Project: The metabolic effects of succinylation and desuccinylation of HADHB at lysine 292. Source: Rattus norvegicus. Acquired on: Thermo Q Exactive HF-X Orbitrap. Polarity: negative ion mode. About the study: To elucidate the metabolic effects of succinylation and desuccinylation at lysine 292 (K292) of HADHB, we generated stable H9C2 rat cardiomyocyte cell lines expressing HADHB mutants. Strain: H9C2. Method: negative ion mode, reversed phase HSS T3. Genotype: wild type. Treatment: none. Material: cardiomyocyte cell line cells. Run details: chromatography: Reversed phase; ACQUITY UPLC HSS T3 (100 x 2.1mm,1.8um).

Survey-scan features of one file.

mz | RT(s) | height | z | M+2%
320.9964 | 135 | 6.5e5 | - | -
108.0193 | 135 | 4.3e5 | - | -
318.9983 | 136 | 8.7e5 | - | -
367.0870 | 136 | 8.1e5 | - | -
157.0126 | 136 | 5.7e5 | - | -
112.9981 | 136 | 5.9e5 | - | -
187.0003 | 136 | 5.7e5 | - | -
168.0449 | 136 | 5.4e5 | - | -
297.9441 | 137 | 5.8e5 | - | -
686.1371 | 137 | 5.2e5 | - | -
334.8418 | 137 | 4.9e5 | - | -
229.1547 | 138 | 1.4e6 | - | -
424.1031 | 138 | 1.0e6 | - | -
399.2351 | 138 | 8.2e5 | - | -
199.0589 | 138 | 6.6e5 | - | -
472.2762 | 138 | 5.9e5 | - | -
177.0398 | 138 | 5.3e5 | - | -
426.1001 | 138 | 4.8e5 | - | -
240.9766 | 139 | 2.1e6 | - | -
270.8451 | 139 | 6.9e5 | - | -
261.9611 | 139 | 6.8e5 | - | -
170.9011 | 139 | 6.4e5 | - | -
152.8828 | 139 | 5.9e5 | - | -
154.9175 | 139 | 5.5e5 | - | -
115.0582 | 139 | 5.4e5 | - | -
448.0023 | 139 | 5.1e5 | - | -
431.1321 | 139 | 4.2e5 | - | -
408.0901 | 139 | 2.8e6 | 1 | -
153.0549 | 139 | 4.6e5 | - | -
199.0193 | 139 | 4.2e5 | - | -
234.0080 | 140 | 4.4e6 | - | -
181.0050 | 140 | 4.0e6 | 1 | 49
419.0520 | 140 | 3.5e6 | - | -
174.0585 | 140 | 3.1e6 | - | -
162.0546 | 140 | 2.7e6 | - | -
319.9885 | 140 | 2.0e6 | - | -
421.0525 | 140 | 1.8e6 | - | -
535.0859 | 140 | 1.2e6 | 2 | -
397.0718 | 140 | 1.1e6 | - | -
375.9497 | 140 | 1.1e6 | - | -
310.0455 | 140 | 9.9e5 | - | -
350.0764 | 140 | 9.2e5 | - | -
259.9851 | 140 | 8.6e5 | - | -
407.1533 | 140 | 8.5e5 | - | -
558.9006 | 140 | 8.4e5 | - | -
535.8715 | 140 | 7.4e5 | - | -
175.0608 | 140 | 7.2e5 | - | -
204.0424 | 140 | 6.1e5 | - | -
239.0085 | 140 | 5.9e5 | - | -
549.9528 | 140 | 4.8e5 | - | -
296.0082 | 141 | 4.7e6 | - | -
236.0055 | 141 | 3.6e6 | - | -
298.0056 | 141 | 1.6e6 | - | -
429.1343 | 141 | 1.4e6 | - | -
282.9666 | 141 | 1.1e6 | - | -
294.0184 | 141 | 8.0e5 | - | -
383.0512 | 141 | 7.8e5 | - | -
399.0687 | 141 | 7.2e5 | - | -
504.9446 | 141 | 5.7e5 | - | -
238.0032 | 141 | 5.4e5 | - | -
301.0083 | 141 | 4.7e5 | - | -
313.9497 | 141 | 4.7e5 | - | -
145.0495 | 142 | 3.6e6 | - | -
297.4430 | 142 | 2.7e6 | - | -
392.1199 | 142 | 1.4e6 | - | -
414.5877 | 142 | 1.3e6 | 2 | -
362.0389 | 142 | 1.2e6 | - | -
399.9926 | 142 | 9.6e5 | - | -
169.0497 | 142 | 6.6e5 | - | -
117.0737 | 142 | 4.4e5 | - | -
342.5659 | 142 | 2.2e6 | - | -
543.3127 | 142 | 1.5e6 | - | -
187.0607 | 142 | 7.6e5 | - | -
163.0391 | 142 | 6.6e5 | - | -
281.1120 | 142 | 6.3e5 | - | -
126.0297 | 142 | 6.2e5 | - | -
99.0190 | 142 | 6.2e5 | - | -
82.0287 | 142 | 5.8e5 | - | -
154.9190 | 142 | 5.1e5 | - | -
259.1301 | 143 | 3.9e6 | 1 | -
503.6922 | 143 | 3.7e6 | 2 | -
728.1543 | 143 | 3.5e6 | 1 | -
986.4126 | 143 | 1.4e6 | 1 | -
319.0966 | 143 | 1.2e6 | - | -
535.0800 | 143 | 1.1e6 | - | -
118.0577 | 143 | 9.5e5 | - | -
552.6766 | 143 | 7.2e5 | - | -
213.1855 | 143 | 5.7e5 | - | -
184.0609 | 143 | 4.9e5 | - | -
363.5714 | 144 | 2.5e6 | 2 | -
541.6850 | 144 | 1.7e6 | 2 | -
128.0166 | 144 | 1.0e6 | - | -
729.1464 | 144 | 7.9e5 | - | -
183.0769 | 145 | 8.2e5 | - | -
107.0241 | 145 | 5.3e5 | - | -
124.0505 | 145 | 4.1e5 | - | -
217.0639 | 145 | 4.0e6 | - | -
569.7732 | 145 | 6.4e5 | - | -
921.3545 | 146 | 1.4e6 | 1 | -
498.1733 | 146 | 9.8e5 | - | -
